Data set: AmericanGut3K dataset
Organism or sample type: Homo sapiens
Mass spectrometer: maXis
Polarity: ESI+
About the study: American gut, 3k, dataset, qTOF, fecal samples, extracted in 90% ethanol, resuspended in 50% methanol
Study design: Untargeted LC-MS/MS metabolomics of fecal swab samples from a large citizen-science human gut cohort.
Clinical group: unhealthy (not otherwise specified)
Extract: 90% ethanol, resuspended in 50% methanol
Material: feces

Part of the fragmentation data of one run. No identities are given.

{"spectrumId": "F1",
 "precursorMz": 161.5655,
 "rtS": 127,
 "mz_values": [116.0834, 117.0434, 126.0431, 127.0095, 139.0201, 139.0515, 139.0906, 143.0748, 145.0158, 148.0556],
 "intensity_values": [19, 19, 100, 17, 21, 72, 22, 15, 39, 49]}

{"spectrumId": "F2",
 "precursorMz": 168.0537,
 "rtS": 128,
 "mz_values": [84.9594, 119.0002, 126.0406, 139.0583, 143.9960, 146.0346, 148.0551, 150.0493, 163.0457, 168.0526],
 "intensity_values": [25, 8, 6, 11, 10, 6, 23, 6, 7, 100]}

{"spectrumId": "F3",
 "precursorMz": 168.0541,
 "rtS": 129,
 "mz_values": [84.9605, 102.9659, 117.0358, 126.0458, 135.0454, 139.0496, 140.9535, 144.1014, 148.0583, 168.0545],
 "intensity_values": [3, 5, 4, 16, 3, 10, 3, 4, 9, 100]}

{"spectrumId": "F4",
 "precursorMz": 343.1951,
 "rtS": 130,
 "mz_values": [89.0596, 116.0692, 180.0975, 198.1110, 200.1403, 327.1959, 341.1211, 341.1705, 341.1968, 343.1957],
 "intensity_values": [12, 6, 8, 6, 6, 7, 20, 10, 6, 100]}

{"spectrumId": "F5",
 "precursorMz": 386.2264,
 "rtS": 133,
 "mz_values": [131.0635, 152.8620, 156.0766, 175.0405, 259.2510, 297.1615, 301.0766, 307.1155, 384.2118, 386.2264],
 "intensity_values": [7, 9, 13, 7, 10, 11, 11, 7, 9, 100]}

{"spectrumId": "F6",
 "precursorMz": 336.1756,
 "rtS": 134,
 "mz_values": [113.0119, 120.0796, 219.1481, 247.1402, 264.1062, 265.1295, 267.9035, 303.1410, 304.1449, 336.1737],
 "intensity_values": [7, 8, 7, 6, 7, 6, 8, 100, 16, 37]}

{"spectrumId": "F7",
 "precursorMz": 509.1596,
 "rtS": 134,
 "mz_values": [89.0584, 229.0654, 341.0128, 366.1113, 391.1992, 414.9156, 417.0656, 430.0077, 464.9682, 509.1667],
 "intensity_values": [6, 6, 6, 7, 6, 7, 6, 7, 6, 100]}

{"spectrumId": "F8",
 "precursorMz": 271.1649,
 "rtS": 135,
 "mz_values": [101.0197, 126.0781, 154.0914, 171.1123, 180.0988, 211.0861, 226.0904, 230.1465, 234.0393, 271.1639],
 "intensity_values": [8, 9, 11, 10, 6, 8, 6, 5, 5, 100]}

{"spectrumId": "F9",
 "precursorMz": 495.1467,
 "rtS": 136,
 "mz_values": [83.0488, 183.0783, 262.0782, 309.1685, 375.1975, 397.1828, 401.0641, 429.2475, 492.5455, 495.1458],
 "intensity_values": [5, 5, 4, 4, 15, 6, 4, 5, 5, 100]}

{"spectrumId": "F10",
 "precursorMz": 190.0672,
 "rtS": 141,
 "mz_values": [117.0372, 126.0446, 132.0474, 139.0516, 146.0394, 146.0596, 161.0625, 162.0681, 167.9704, 190.0661],
 "intensity_values": [5, 12, 6, 10, 10, 11, 18, 5, 6, 100]}

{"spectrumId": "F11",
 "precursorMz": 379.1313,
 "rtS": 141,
 "mz_values": [252.0730, 259.0810, 259.1727, 262.1204, 277.1097, 319.1396, 320.1451, 362.1201, 377.1424, 379.1331],
 "intensity_values": [3, 3, 3, 4, 4, 11, 4, 3, 100, 67]}

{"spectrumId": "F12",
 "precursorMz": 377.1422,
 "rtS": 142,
 "mz_values": [120.0818, 123.0652, 227.2049, 319.1359, 320.1402, 321.1401, 324.6610, 371.1963, 375.1638, 377.1418],
 "intensity_values": [2, 2, 2, 15, 3, 2, 2, 3, 2, 100]}

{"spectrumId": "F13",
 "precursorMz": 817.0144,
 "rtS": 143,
 "mz_values": [221.0157, 240.9847, 415.9948, 416.9961, 417.9936, 419.0041, 420.0041, 420.9996, 422.0080, 423.0009],
 "intensity_values": [8, 4, 4, 6, 9, 100, 13, 76, 10, 19]}

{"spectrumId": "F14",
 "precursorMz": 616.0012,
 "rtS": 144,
 "mz_values": [198.9859, 327.9881, 393.9727, 415.9961, 416.5076, 416.9970, 417.4881, 417.9931, 418.9999, 613.2727],
 "intensity_values": [25, 16, 16, 39, 19, 100, 25, 38, 25, 19]}

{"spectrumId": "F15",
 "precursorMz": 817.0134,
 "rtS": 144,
 "mz_values": [221.0191, 238.9823, 416.9964, 417.9901, 419.0026, 420.0060, 420.9999, 422.0054, 422.9981, 424.0083],
 "intensity_values": [5, 10, 12, 8, 100, 16, 100, 11, 29, 6]}

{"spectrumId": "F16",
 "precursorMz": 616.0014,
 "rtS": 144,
 "mz_values": [200.9898, 243.9374, 245.9410, 326.9929, 328.9716, 416.9902, 417.4923, 417.9916, 418.9912, 613.2466],
 "intensity_values": [21, 39, 41, 22, 28, 82, 31, 100, 43, 24]}

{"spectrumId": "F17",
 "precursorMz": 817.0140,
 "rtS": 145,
 "mz_values": [221.0204, 223.0155, 238.9847, 415.0710, 418.0065, 419.0024, 420.0069, 420.9980, 422.0005, 422.9965],
 "intensity_values": [6, 4, 8, 5, 6, 100, 13, 65, 9, 23]}

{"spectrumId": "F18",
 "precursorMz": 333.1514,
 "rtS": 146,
 "mz_values": [85.0318, 87.1046, 184.0759, 196.1236, 225.0599, 279.1210, 285.0720, 308.0429, 331.2037, 333.1501],
 "intensity_values": [2, 2, 2, 2, 2, 2, 2, 2, 3, 100]}

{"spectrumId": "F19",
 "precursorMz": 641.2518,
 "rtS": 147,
 "mz_values": [89.0595, 133.0854, 156.0113, 177.1120, 271.0312, 371.2264, 372.2303, 373.2344],
 "intensity_values": [18, 26, 12, 9, 14, 100, 15, 3]}

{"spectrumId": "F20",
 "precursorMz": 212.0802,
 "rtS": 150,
 "mz_values": [139.0546, 145.0135, 145.0387, 152.0641, 161.0645, 163.0445, 183.0767, 201.0710, 209.0571, 212.0805],
 "intensity_values": [10, 4, 5, 5, 11, 5, 27, 4, 5, 100]}

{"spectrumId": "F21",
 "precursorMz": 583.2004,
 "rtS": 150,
 "mz_values": [133.0841, 243.0887, 251.0791, 421.2651, 436.0597, 463.2517, 483.2670, 567.2852, 581.3021, 583.2009],
 "intensity_values": [8, 7, 7, 5, 6, 16, 7, 6, 7, 100]}

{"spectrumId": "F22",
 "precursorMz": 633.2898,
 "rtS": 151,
 "mz_values": [173.0801, 257.0939, 315.1335, 369.0706, 437.2375, 510.6132, 549.2944, 570.0771, 631.3090, 633.2824],
 "intensity_values": [12, 17, 14, 11, 27, 13, 15, 14, 14, 100]}

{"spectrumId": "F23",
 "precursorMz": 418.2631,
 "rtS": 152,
 "mz_values": [175.0953, 190.0851, 191.0934, 277.1078, 339.2016, 353.1752, 399.1903, 402.1659, 416.2202, 418.2661],
 "intensity_values": [53, 44, 58, 51, 70, 45, 82, 56, 87, 100]}

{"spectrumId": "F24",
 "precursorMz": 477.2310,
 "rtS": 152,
 "mz_values": [130.0657, 131.0728, 133.0678, 403.6584, 443.5110, 474.1898, 474.2164, 474.2961, 475.2161, 477.2332],
 "intensity_values": [13, 8, 8, 8, 7, 12, 10, 9, 9, 100]}

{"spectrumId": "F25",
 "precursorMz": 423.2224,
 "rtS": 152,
 "mz_values": [106.9167, 208.1048, 220.1011, 233.0464, 321.1161, 355.1170, 404.1883, 411.0046, 421.1699, 423.2228],
 "intensity_values": [10, 7, 8, 9, 15, 10, 9, 8, 73, 100]}

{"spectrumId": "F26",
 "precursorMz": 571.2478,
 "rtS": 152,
 "mz_values": [103.0409, 137.0289, 281.0451, 476.2919, 479.4320, 481.2625, 482.2694, 553.2585, 569.2710, 571.2473],
 "intensity_values": [11, 11, 16, 10, 11, 54, 24, 10, 22, 100]}

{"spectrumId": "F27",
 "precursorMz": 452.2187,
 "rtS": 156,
 "mz_values": [393.2076, 394.2122, 452.2174],
 "intensity_values": [53, 8, 100]}

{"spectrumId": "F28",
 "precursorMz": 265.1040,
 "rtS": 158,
 "mz_values": [114.0513, 116.0751, 138.1067, 162.0900, 171.0023, 181.0870, 211.1198, 254.0936, 257.0685, 265.1035],
 "intensity_values": [2, 2, 2, 2, 2, 2, 2, 2, 3, 100]}

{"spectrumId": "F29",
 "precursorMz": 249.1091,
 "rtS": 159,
 "mz_values": [89.0555, 135.1173, 147.0731, 151.1473, 161.0656, 183.0771, 202.1135, 213.1448, 227.0925, 249.1097],
 "intensity_values": [8, 7, 6, 6, 11, 7, 6, 12, 11, 100]}

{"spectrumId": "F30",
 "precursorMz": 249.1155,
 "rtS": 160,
 "mz_values": [161.0645, 163.0277, 174.0724, 183.0783, 205.0915, 207.0566, 227.1044, 231.0573, 233.0680, 249.1164],
 "intensity_values": [4, 2, 2, 2, 5, 4, 14, 1, 3, 100]}

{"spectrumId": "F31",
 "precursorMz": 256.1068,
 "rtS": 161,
 "mz_values": [138.0369, 147.0369, 152.0643, 160.0480, 178.9959, 181.0056, 196.0424, 205.0185, 237.1305, 256.1064],
 "intensity_values": [16, 14, 8, 13, 11, 8, 7, 9, 7, 100]}

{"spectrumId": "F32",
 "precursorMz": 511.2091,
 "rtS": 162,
 "mz_values": [84.0845, 231.0843, 249.0401, 265.1090, 267.1518, 393.2076, 451.2166, 453.2362, 508.2908, 509.2196],
 "intensity_values": [4, 5, 5, 7, 4, 6, 12, 4, 5, 100]}

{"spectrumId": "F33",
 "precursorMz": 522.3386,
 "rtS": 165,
 "mz_values": [89.0594, 133.0853, 177.1114, 221.1377, 265.1639, 503.3062, 504.3097, 505.3121, 520.3330, 522.3395],
 "intensity_values": [38, 43, 22, 6, 4, 100, 21, 5, 97, 5]}

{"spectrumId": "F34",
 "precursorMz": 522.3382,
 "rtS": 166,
 "mz_values": [89.0591, 133.0852, 134.0885, 177.1113, 221.1377, 265.1632, 503.3062, 504.3096, 505.3113, 520.3329],
 "intensity_values": [52, 65, 4, 35, 10, 6, 100, 20, 5, 84]}

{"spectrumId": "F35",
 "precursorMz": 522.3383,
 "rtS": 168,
 "mz_values": [89.0593, 133.0854, 177.1119, 221.1381, 265.1641, 503.3070, 504.3100, 505.3148, 520.3331, 522.3371],
 "intensity_values": [37, 44, 20, 7, 4, 100, 21, 5, 88, 5]}

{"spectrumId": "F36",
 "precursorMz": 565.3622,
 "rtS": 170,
 "mz_values": [87.0439, 89.0591, 133.0855, 177.1114, 221.1382, 503.3064, 547.3321, 548.3351, 549.3406, 565.3604],
 "intensity_values": [5, 47, 48, 26, 6, 3, 100, 24, 5, 40]}

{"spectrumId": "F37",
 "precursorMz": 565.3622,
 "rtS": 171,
 "mz_values": [87.0437, 89.0593, 133.0853, 177.1116, 221.1385, 265.1647, 547.3331, 548.3363, 549.3384, 565.3624],
 "intensity_values": [4, 46, 51, 21, 6, 3, 100, 26, 6, 41]}

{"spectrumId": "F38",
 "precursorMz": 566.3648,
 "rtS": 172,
 "mz_values": [87.0437, 89.0591, 133.0854, 177.1110, 221.1381, 547.3322, 548.3356, 549.3391, 564.3588, 566.3650],
 "intensity_values": [2, 30, 33, 14, 4, 67, 17, 4, 100, 6]}

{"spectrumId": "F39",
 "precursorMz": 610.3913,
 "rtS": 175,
 "mz_values": [89.0590, 133.0855, 134.0884, 177.1113, 221.1365, 591.3582, 592.3618, 593.3619, 608.3852, 610.3914],
 "intensity_values": [25, 26, 3, 11, 3, 44, 13, 3, 100, 6]}

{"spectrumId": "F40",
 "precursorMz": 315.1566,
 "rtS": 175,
 "mz_values": [89.0607, 189.0411, 207.0521, 218.0972, 240.1141, 251.0793, 271.1312, 277.0988, 293.1453, 315.1565],
 "intensity_values": [4, 3, 5, 3, 4, 7, 5, 6, 8, 100]}

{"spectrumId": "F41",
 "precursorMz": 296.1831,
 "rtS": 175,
 "mz_values": [80.0537, 89.0591, 102.0663, 124.0793, 133.0853, 134.0874, 146.0931, 155.1002, 177.1116, 221.1409],
 "intensity_values": [22, 100, 29, 27, 98, 9, 13, 16, 39, 8]}

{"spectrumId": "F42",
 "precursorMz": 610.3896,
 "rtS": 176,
 "mz_values": [87.0439, 89.0593, 133.0851, 177.1116, 221.1378, 591.3583, 592.3628, 593.3624, 608.3849, 610.3914],
 "intensity_values": [2, 23, 26, 13, 3, 44, 13, 3, 100, 6]}

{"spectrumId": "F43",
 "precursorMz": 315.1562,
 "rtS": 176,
 "mz_values": [89.0600, 133.0853, 163.0265, 189.0441, 207.0543, 218.0987, 271.1322, 277.0928, 293.1450, 315.1565],
 "intensity_values": [5, 4, 3, 3, 6, 4, 3, 7, 9, 100]}

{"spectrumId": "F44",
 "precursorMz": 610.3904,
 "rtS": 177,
 "mz_values": [87.0441, 89.0592, 133.0851, 177.1114, 221.1384, 591.3581, 592.3626, 593.3608, 608.3848, 610.3890],
 "intensity_values": [3, 27, 28, 11, 3, 45, 12, 3, 100, 7]}

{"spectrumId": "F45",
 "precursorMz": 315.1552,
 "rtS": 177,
 "mz_values": [89.0596, 149.0602, 174.0774, 207.0565, 227.1066, 233.0699, 251.0816, 271.1312, 293.1450, 315.1572],
 "intensity_values": [6, 5, 4, 6, 4, 7, 4, 4, 7, 100]}

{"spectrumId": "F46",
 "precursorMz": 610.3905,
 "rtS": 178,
 "mz_values": [87.0446, 89.0592, 133.0855, 177.1110, 221.1383, 591.3587, 592.3605, 593.3710, 608.3855, 610.3899],
 "intensity_values": [3, 22, 28, 9, 3, 47, 10, 3, 100, 6]}

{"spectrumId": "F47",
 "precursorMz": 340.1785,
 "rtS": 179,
 "mz_values": [89.0587, 133.0851, 144.0772, 166.0918, 167.0879, 196.0897, 232.1031, 338.1719, 338.6776, 340.1784],
 "intensity_values": [3, 2, 2, 1, 1, 1, 1, 4, 2, 100]}

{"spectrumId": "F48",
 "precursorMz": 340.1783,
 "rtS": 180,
 "mz_values": [89.0580, 133.0842, 144.0766, 177.1104, 316.1558, 337.1750, 337.6703, 338.1742, 338.6675, 340.1788],
 "intensity_values": [2, 2, 1, 1, 1, 1, 1, 5, 1, 100]}

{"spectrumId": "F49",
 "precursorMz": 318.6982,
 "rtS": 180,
 "mz_values": [80.0540, 89.0591, 102.0670, 124.0805, 133.0851, 146.0931, 155.0985, 177.1115, 199.1251, 221.1383],
 "intensity_values": [18, 100, 26, 23, 98, 12, 20, 46, 9, 9]}

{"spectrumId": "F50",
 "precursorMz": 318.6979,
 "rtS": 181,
 "mz_values": [80.0540, 89.0593, 102.0674, 124.0799, 133.0852, 146.0922, 155.0988, 177.1117, 199.1259, 221.1412],
 "intensity_values": [15, 100, 26, 18, 85, 9, 19, 34, 6, 10]}

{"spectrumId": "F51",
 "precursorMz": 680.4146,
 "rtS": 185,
 "mz_values": [89.0588, 131.0699, 133.0850, 134.0893, 177.1122, 221.1394, 265.1656, 283.1759, 397.2432, 680.4133],
 "intensity_values": [74, 13, 100, 8, 58, 20, 18, 9, 16, 48]}

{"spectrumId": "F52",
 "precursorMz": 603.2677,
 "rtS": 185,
 "mz_values": [209.0462, 227.0577, 228.0629, 245.0683, 263.0791, 264.0842, 415.1638, 416.1668, 417.1662, 433.1761],
 "intensity_values": [4, 10, 3, 24, 32, 3, 100, 14, 3, 6]}

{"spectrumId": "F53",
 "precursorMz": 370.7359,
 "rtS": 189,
 "mz_values": [87.0425, 89.0590, 102.0681, 103.0377, 133.0858, 134.0892, 155.0996, 166.0887, 177.1107, 199.1252],
 "intensity_values": [16, 100, 30, 14, 86, 13, 24, 12, 55, 23]}

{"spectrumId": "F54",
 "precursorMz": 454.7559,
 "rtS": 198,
 "mz_values": [89.0583, 103.0407, 133.0859, 147.0378, 175.0916, 177.1118, 195.0914, 221.1353, 283.1468, 453.1695],
 "intensity_values": [93, 39, 100, 25, 30, 26, 34, 43, 34, 32]}

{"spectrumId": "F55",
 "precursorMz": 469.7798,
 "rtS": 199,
 "mz_values": [89.0589, 133.0856, 166.0874, 177.1136, 188.1032, 210.1136, 232.1305, 450.2765, 461.2667, 461.7666],
 "intensity_values": [85, 100, 16, 45, 43, 16, 45, 27, 76, 26]}

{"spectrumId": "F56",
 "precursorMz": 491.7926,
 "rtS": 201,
 "mz_values": [89.0593, 133.0854, 144.0770, 166.0910, 177.1109, 210.1143, 232.1311, 472.2890, 483.2792, 483.7823],
 "intensity_values": [100, 93, 29, 36, 58, 31, 24, 26, 99, 42]}

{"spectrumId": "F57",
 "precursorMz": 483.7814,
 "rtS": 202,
 "mz_values": [87.0427, 89.0590, 133.0855, 155.1000, 166.0904, 177.1124, 188.1011, 210.1163, 221.1376, 232.1288],
 "intensity_values": [15, 96, 100, 13, 39, 63, 26, 18, 20, 17]}

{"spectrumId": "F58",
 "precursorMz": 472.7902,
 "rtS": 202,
 "mz_values": [89.0595, 102.0677, 124.0825, 133.0851, 146.0944, 155.0995, 177.1112, 199.1265, 221.1399, 265.1649],
 "intensity_values": [95, 23, 9, 100, 18, 23, 57, 23, 23, 7]}

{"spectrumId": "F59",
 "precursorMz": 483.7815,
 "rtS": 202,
 "mz_values": [89.0588, 133.0854, 155.0984, 166.0905, 177.1130, 188.1016, 210.1150, 221.1384, 265.1677, 481.2509],
 "intensity_values": [100, 79, 12, 30, 39, 13, 21, 22, 8, 11]}

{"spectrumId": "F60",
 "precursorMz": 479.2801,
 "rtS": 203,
 "mz_values": [89.0595, 124.0797, 129.0530, 133.0858, 177.1116, 199.1249, 221.1374, 472.2880, 476.3237, 477.2312],
 "intensity_values": [60, 19, 15, 100, 67, 26, 16, 16, 14, 18]}

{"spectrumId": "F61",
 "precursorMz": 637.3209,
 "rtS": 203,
 "mz_values": [133.0868, 271.1432, 343.1647, 344.1712, 345.1760, 469.2608, 513.2353, 514.2570, 634.3378, 637.3258],
 "intensity_values": [15, 9, 60, 81, 27, 11, 14, 12, 8, 100]}

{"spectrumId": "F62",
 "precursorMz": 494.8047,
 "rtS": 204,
 "mz_values": [80.0532, 89.0598, 102.0665, 133.0857, 146.0941, 155.0993, 177.1114, 199.1253, 221.1374, 243.1500],
 "intensity_values": [11, 83, 13, 100, 13, 28, 59, 31, 35, 13]}

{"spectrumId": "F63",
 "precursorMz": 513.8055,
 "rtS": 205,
 "mz_values": [89.0588, 133.0847, 177.1122, 188.1041, 210.1193, 232.1319, 254.1441, 505.2932, 505.7927, 513.8016],
 "intensity_values": [100, 63, 48, 22, 22, 26, 19, 41, 31, 19]}

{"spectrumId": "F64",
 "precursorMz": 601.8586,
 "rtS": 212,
 "mz_values": [89.0593, 133.0841, 177.1100, 221.1386, 590.8688, 591.3644, 593.3474, 593.8505, 599.8865, 601.8571],
 "intensity_values": [56, 55, 35, 13, 16, 18, 25, 14, 18, 100]}

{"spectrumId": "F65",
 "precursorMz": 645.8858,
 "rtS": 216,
 "mz_values": [89.0592, 133.0857, 177.1127, 232.1272, 634.8987, 637.3735, 637.8768, 643.4125, 643.9177, 645.8854],
 "intensity_values": [47, 78, 26, 17, 31, 22, 32, 40, 34, 100]}

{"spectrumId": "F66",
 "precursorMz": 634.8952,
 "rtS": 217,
 "mz_values": [89.0599, 133.0857, 177.1077, 265.1629, 295.6892, 510.2241, 626.3804, 631.8656, 633.3419, 634.8986],
 "intensity_values": [74, 100, 40, 15, 14, 40, 14, 14, 47, 31]}

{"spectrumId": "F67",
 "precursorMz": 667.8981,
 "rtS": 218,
 "mz_values": [89.0598, 133.0842, 144.0785, 177.1121, 232.1366, 656.9105, 665.4195, 665.9184, 666.3514, 667.9000],
 "intensity_values": [37, 85, 22, 29, 23, 39, 54, 46, 22, 100]}

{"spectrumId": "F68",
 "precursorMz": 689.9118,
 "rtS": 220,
 "mz_values": [89.0606, 133.0878, 166.0921, 180.1007, 679.4365, 681.8969, 687.4235, 687.9371, 688.4068, 689.9144],
 "intensity_values": [26, 79, 17, 18, 29, 22, 38, 42, 24, 100]}

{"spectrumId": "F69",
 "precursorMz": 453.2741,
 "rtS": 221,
 "mz_values": [89.0590, 133.0854, 168.0964, 215.1262, 221.1360, 259.1528, 260.1569, 304.1709, 435.2144, 435.2543],
 "intensity_values": [14, 23, 12, 100, 12, 8, 8, 9, 9, 21]}

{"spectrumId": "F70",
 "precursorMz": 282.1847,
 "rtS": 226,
 "mz_values": [119.0842, 130.0765, 167.0708, 181.0900, 182.0965, 194.0999, 238.1558, 245.1216, 273.1114, 282.1850],
 "intensity_values": [6, 6, 16, 12, 26, 11, 45, 6, 7, 100]}

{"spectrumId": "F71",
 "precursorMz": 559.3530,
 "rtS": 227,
 "mz_values": [133.0866, 215.1263, 216.1323, 259.1501, 303.1785, 523.3131, 524.3230, 541.3213, 542.3215, 559.3448],
 "intensity_values": [9, 100, 17, 16, 13, 31, 8, 28, 7, 21]}

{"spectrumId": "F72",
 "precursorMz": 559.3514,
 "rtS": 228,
 "mz_values": [125.0968, 215.1272, 216.1326, 259.1520, 303.1790, 523.3096, 524.3228, 541.3221, 542.3309, 559.3550],
 "intensity_values": [4, 100, 7, 12, 7, 18, 6, 21, 7, 11]}

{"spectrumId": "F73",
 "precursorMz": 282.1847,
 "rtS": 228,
 "mz_values": [167.0732, 169.0909, 181.0883, 182.0995, 213.1105, 214.1160, 226.1295, 238.1576, 239.1548, 282.1870],
 "intensity_values": [7, 4, 10, 11, 14, 5, 6, 14, 5, 100]}

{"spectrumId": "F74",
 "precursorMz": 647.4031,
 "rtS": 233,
 "mz_values": [89.0594, 133.0850, 215.1278, 216.1290, 259.1540, 303.1788, 611.3562, 612.3716, 629.3787, 647.4061],
 "intensity_values": [7, 6, 100, 15, 13, 13, 8, 5, 15, 21]}

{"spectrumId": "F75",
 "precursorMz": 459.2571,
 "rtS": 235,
 "mz_values": [115.0742, 133.0828, 133.1000, 177.1087, 180.0892, 385.2509, 399.2030, 421.2340, 439.1674, 459.2550],
 "intensity_values": [7, 8, 6, 9, 7, 7, 6, 10, 6, 100]}

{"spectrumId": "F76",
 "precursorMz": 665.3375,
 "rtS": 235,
 "mz_values": [180.1031, 233.1285, 367.1379, 367.2069, 403.1689, 445.7468, 526.3417, 663.2822, 663.3507, 665.3384],
 "intensity_values": [11, 20, 12, 10, 10, 13, 15, 13, 12, 100]}

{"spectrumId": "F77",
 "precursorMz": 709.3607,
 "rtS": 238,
 "mz_values": [128.0628, 131.0835, 177.1098, 180.1041, 185.1111, 305.1875, 560.1934, 706.3917, 707.3745, 709.3713],
 "intensity_values": [14, 20, 16, 26, 16, 17, 15, 21, 16, 100]}

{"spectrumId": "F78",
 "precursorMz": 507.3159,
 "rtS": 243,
 "mz_values": [95.0825, 133.0860, 158.0911, 159.1220, 177.1351, 199.1314, 200.1390, 469.3309, 504.2796, 505.3370],
 "intensity_values": [6, 7, 6, 6, 6, 100, 12, 13, 8, 11]}

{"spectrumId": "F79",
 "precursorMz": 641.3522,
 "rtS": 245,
 "mz_values": [170.0815, 180.1017, 181.1023, 305.1850, 306.1907, 337.1831, 349.1736, 350.1790, 593.3177, 641.3531],
 "intensity_values": [7, 100, 8, 6, 7, 4, 25, 9, 4, 12]}

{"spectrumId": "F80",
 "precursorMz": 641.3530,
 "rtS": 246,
 "mz_values": [180.1011, 181.1012, 199.1317, 229.1432, 305.1871, 306.1917, 349.1776, 350.1781, 639.3411, 641.3550],
 "intensity_values": [100, 8, 12, 10, 7, 5, 34, 5, 5, 12]}

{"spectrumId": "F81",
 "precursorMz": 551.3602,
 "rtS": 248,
 "mz_values": [199.1318, 299.1752, 300.1815, 301.1900, 302.1914, 425.2697, 426.2757, 427.2746, 549.3432, 551.3614],
 "intensity_values": [12, 33, 37, 39, 10, 11, 39, 11, 72, 100]}

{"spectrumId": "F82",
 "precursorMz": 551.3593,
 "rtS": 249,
 "mz_values": [227.1537, 241.1682, 299.1746, 300.1825, 301.1894, 302.1960, 426.2751, 427.2784, 549.3455, 551.3596],
 "intensity_values": [5, 5, 25, 28, 51, 11, 57, 18, 34, 100]}

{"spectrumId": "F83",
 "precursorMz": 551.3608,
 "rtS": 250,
 "mz_values": [227.1527, 299.1752, 300.1821, 301.1901, 302.1932, 425.2655, 426.2758, 427.2781, 549.3448, 551.3575],
 "intensity_values": [6, 28, 33, 53, 6, 7, 56, 18, 25, 100]}

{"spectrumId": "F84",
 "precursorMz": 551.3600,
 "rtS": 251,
 "mz_values": [228.1587, 299.1750, 300.1811, 301.1907, 424.2559, 425.2682, 426.2749, 427.2767, 549.3439, 551.3593],
 "intensity_values": [6, 19, 30, 57, 7, 9, 52, 15, 44, 100]}

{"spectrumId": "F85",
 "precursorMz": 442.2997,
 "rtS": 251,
 "mz_values": [87.0427, 123.1168, 133.0847, 143.1054, 144.1080, 150.0605, 285.1505, 425.2727, 426.2768, 442.3049],
 "intensity_values": [5, 3, 7, 100, 6, 3, 3, 22, 4, 11]}

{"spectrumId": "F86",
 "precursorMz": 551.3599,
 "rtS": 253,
 "mz_values": [241.1692, 299.1739, 300.1828, 301.1906, 302.1983, 425.2638, 426.2726, 427.2726, 549.3429, 551.3591],
 "intensity_values": [7, 60, 98, 79, 9, 19, 70, 18, 72, 100]}

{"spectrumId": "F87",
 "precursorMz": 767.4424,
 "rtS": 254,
 "mz_values": [149.0987, 199.1305, 200.1390, 271.0702, 323.1414, 358.3285, 723.3843, 763.4809, 765.4048, 767.4433],
 "intensity_values": [5, 7, 7, 4, 6, 5, 5, 4, 5, 100]}

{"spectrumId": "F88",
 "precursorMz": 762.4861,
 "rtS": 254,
 "mz_values": [89.0599, 133.0872, 177.1104, 199.1334, 303.1834, 596.7733, 614.2714, 759.3466, 760.4174, 762.4749],
 "intensity_values": [10, 17, 11, 100, 12, 9, 9, 13, 13, 67]}

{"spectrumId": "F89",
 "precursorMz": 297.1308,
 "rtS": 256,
 "mz_values": [95.0847, 119.0461, 144.0618, 147.0484, 205.0970, 214.9181, 237.1048, 239.1576, 247.0877, 297.1337],
 "intensity_values": [23, 7, 7, 6, 6, 7, 17, 6, 11, 100]}

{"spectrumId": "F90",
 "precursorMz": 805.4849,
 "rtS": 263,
 "mz_values": [148.1148, 180.1024, 181.1035, 209.1302, 305.1851, 343.2097, 388.2244, 501.3043, 513.3078, 514.3076],
 "intensity_values": [30, 100, 17, 17, 26, 21, 47, 43, 96, 30]}

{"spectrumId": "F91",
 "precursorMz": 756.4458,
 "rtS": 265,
 "mz_values": [119.0855, 177.1131, 198.1724, 279.1634, 303.1730, 378.2433, 385.0961, 429.1187, 753.5128, 756.4423],
 "intensity_values": [17, 16, 12, 12, 15, 13, 13, 12, 11, 100]}

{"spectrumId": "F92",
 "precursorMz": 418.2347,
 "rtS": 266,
 "mz_values": [227.0898, 230.1165, 303.2369, 345.1708, 356.7131, 398.2787, 401.8925, 402.2061, 416.2380, 418.2368],
 "intensity_values": [7, 11, 8, 10, 11, 8, 7, 11, 10, 100]}

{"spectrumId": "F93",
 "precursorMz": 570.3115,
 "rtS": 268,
 "mz_values": [89.0574, 180.1023, 265.1870, 305.1866, 430.3341, 431.3411, 490.3507, 491.3611, 568.3502, 570.3076],
 "intensity_values": [10, 100, 10, 15, 13, 13, 22, 12, 18, 25]}

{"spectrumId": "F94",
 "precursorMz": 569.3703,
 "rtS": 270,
 "mz_values": [121.1037, 145.0992, 166.0926, 180.1013, 181.1015, 305.1811, 306.1919, 535.3026, 567.3666, 569.3703],
 "intensity_values": [8, 8, 8, 100, 12, 44, 13, 8, 17, 23]}

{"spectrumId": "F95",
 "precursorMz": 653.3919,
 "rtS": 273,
 "mz_values": [177.1116, 180.0989, 215.1374, 236.1301, 237.1324, 361.2135, 362.1764, 362.2131, 566.3086, 651.3402],
 "intensity_values": [15, 20, 18, 98, 24, 100, 14, 28, 14, 15]}

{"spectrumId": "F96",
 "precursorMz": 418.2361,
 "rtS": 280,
 "mz_values": [93.0685, 119.0901, 137.1032, 161.1306, 256.1504, 311.2031, 348.1602, 416.2094, 416.3491, 418.2365],
 "intensity_values": [10, 9, 12, 19, 9, 9, 16, 13, 52, 100]}

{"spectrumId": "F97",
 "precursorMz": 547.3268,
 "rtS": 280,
 "mz_values": [133.0854, 177.1153, 180.0985, 255.1492, 271.1497, 422.2433, 423.2475, 545.2870, 545.3426, 547.3323],
 "intensity_values": [7, 8, 10, 20, 10, 100, 34, 14, 25, 69]}

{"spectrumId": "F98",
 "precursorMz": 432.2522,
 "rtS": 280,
 "mz_values": [158.0678, 169.0315, 177.1232, 291.1286, 357.1922, 360.1545, 388.1917, 389.1853, 416.0756, 432.2553],
 "intensity_values": [8, 8, 11, 10, 10, 10, 16, 8, 9, 100]}

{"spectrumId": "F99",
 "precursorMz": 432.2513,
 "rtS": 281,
 "mz_values": [133.0890, 177.1284, 238.1596, 241.2016, 360.1585, 388.2011, 402.2080, 413.3059, 414.3062, 432.2527],
 "intensity_values": [8, 11, 8, 6, 6, 10, 6, 7, 7, 100]}

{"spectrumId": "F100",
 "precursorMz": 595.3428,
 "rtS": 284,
 "mz_values": [124.0756, 180.1015, 181.1042, 303.1688, 304.1733, 305.1840, 306.1873, 345.1769, 470.2638, 595.3500],
 "intensity_values": [4, 100, 12, 41, 8, 27, 4, 4, 7, 13]}

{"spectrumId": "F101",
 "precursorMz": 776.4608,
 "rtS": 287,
 "mz_values": [180.1013, 181.1046, 215.1248, 285.1565, 303.1730, 305.1880, 359.1971, 484.2814, 485.2817, 776.4588],
 "intensity_values": [83, 21, 10, 9, 9, 25, 35, 100, 32, 16]}

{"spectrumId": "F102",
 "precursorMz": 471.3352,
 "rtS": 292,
 "mz_values": [89.0590, 133.0850, 171.1376, 172.1409, 453.3044, 454.3096, 469.2018, 471.3313],
 "intensity_values": [4, 4, 100, 13, 16, 5, 3, 3]}

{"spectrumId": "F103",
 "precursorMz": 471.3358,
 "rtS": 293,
 "mz_values": [89.0591, 133.0852, 171.1374, 172.1412, 453.3048, 454.3097, 471.3346],
 "intensity_values": [3, 3, 100, 10, 19, 5, 5]}

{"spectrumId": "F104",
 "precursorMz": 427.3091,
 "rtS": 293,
 "mz_values": [133.0866, 171.1376, 172.1416, 409.2798, 410.2828],
 "intensity_values": [2, 100, 13, 18, 4]}

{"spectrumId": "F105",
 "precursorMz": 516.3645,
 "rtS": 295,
 "mz_values": [89.0591, 133.0855, 171.1375, 172.1409, 497.3309, 498.3354, 514.3581],
 "intensity_values": [4, 5, 100, 11, 20, 5, 26]}

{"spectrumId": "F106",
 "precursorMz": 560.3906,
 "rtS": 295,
 "mz_values": [89.0592, 133.0853, 171.1376, 172.1407, 177.1116, 541.3581, 542.3598, 558.3849, 560.3914],
 "intensity_values": [4, 6, 100, 11, 2, 28, 7, 61, 4]}

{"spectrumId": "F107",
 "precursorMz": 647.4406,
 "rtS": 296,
 "mz_values": [89.0589, 133.0847, 171.1375, 172.1413, 177.1100, 629.4115, 630.4109, 647.4399],
 "intensity_values": [5, 6, 100, 11, 3, 18, 6, 29]}

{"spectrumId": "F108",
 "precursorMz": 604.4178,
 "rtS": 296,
 "mz_values": [89.0586, 133.0856, 171.1375, 172.1409, 177.1118, 585.3850, 586.3890, 602.4116, 604.4158],
 "intensity_values": [5, 7, 100, 12, 3, 16, 5, 56, 3]}

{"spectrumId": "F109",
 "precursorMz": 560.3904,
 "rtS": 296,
 "mz_values": [89.0592, 133.0846, 171.1374, 172.1408, 177.1110, 541.3579, 542.3616, 558.3845, 560.3904],
 "intensity_values": [4, 6, 100, 10, 3, 19, 6, 43, 2]}

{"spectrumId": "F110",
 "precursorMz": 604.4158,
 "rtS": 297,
 "mz_values": [89.0594, 133.0853, 171.1374, 172.1409, 177.1109, 303.2168, 585.3845, 586.3852, 602.4113, 604.4163],
 "intensity_values": [6, 6, 100, 12, 3, 2, 20, 5, 62, 5]}

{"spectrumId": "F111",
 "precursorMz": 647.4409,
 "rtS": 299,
 "mz_values": [89.0597, 133.0854, 171.1374, 172.1409, 177.1114, 629.4108, 630.4133, 647.4393],
 "intensity_values": [5, 6, 100, 10, 4, 10, 4, 20]}

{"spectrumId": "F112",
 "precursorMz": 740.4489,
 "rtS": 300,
 "mz_values": [171.1354, 172.1425, 595.3306, 736.4971, 737.4930, 740.4497],
 "intensity_values": [5, 2, 4, 2, 2, 100]}

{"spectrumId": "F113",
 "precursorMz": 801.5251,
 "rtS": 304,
 "mz_values": [309.2570, 355.2635, 373.2721, 391.2824, 392.2865, 408.3102, 411.2514, 412.2542, 413.2658, 414.2692],
 "intensity_values": [8, 11, 16, 35, 9, 14, 47, 14, 100, 25]}

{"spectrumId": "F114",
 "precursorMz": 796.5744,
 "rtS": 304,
 "mz_values": [355.2618, 371.2564, 373.2730, 389.2679, 391.2836, 392.2878, 406.2938, 408.3104, 411.2495, 413.2650],
 "intensity_values": [24, 47, 36, 29, 65, 18, 52, 32, 100, 38]}

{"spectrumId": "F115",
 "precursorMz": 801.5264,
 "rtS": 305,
 "mz_values": [355.2630, 373.2712, 391.2847, 392.2869, 411.2504, 412.2545, 413.2654, 414.2698, 799.5141, 801.5253],
 "intensity_values": [2, 3, 6, 2, 100, 28, 32, 7, 6, 5]}

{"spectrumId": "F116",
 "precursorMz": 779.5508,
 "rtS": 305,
 "mz_values": [309.2560, 325.2521, 353.2468, 355.2621, 371.2574, 372.2612, 373.2730, 389.2681, 390.2711, 391.2827],
 "intensity_values": [12, 33, 15, 15, 100, 26, 26, 90, 24, 54]}

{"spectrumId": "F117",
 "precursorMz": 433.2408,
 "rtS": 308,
 "mz_values": [119.0850, 120.0880, 129.0533, 133.0660, 135.0789, 281.1355, 395.2976, 405.1596, 415.2098, 416.2116],
 "intensity_values": [100, 9, 5, 5, 34, 15, 7, 7, 36, 7]}

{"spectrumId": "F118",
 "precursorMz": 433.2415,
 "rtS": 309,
 "mz_values": [119.0850, 120.0876, 129.0532, 135.0800, 281.1341, 369.1447, 405.1672, 415.2083, 416.2126, 430.1329],
 "intensity_values": [100, 6, 4, 37, 17, 4, 6, 31, 6, 3]}
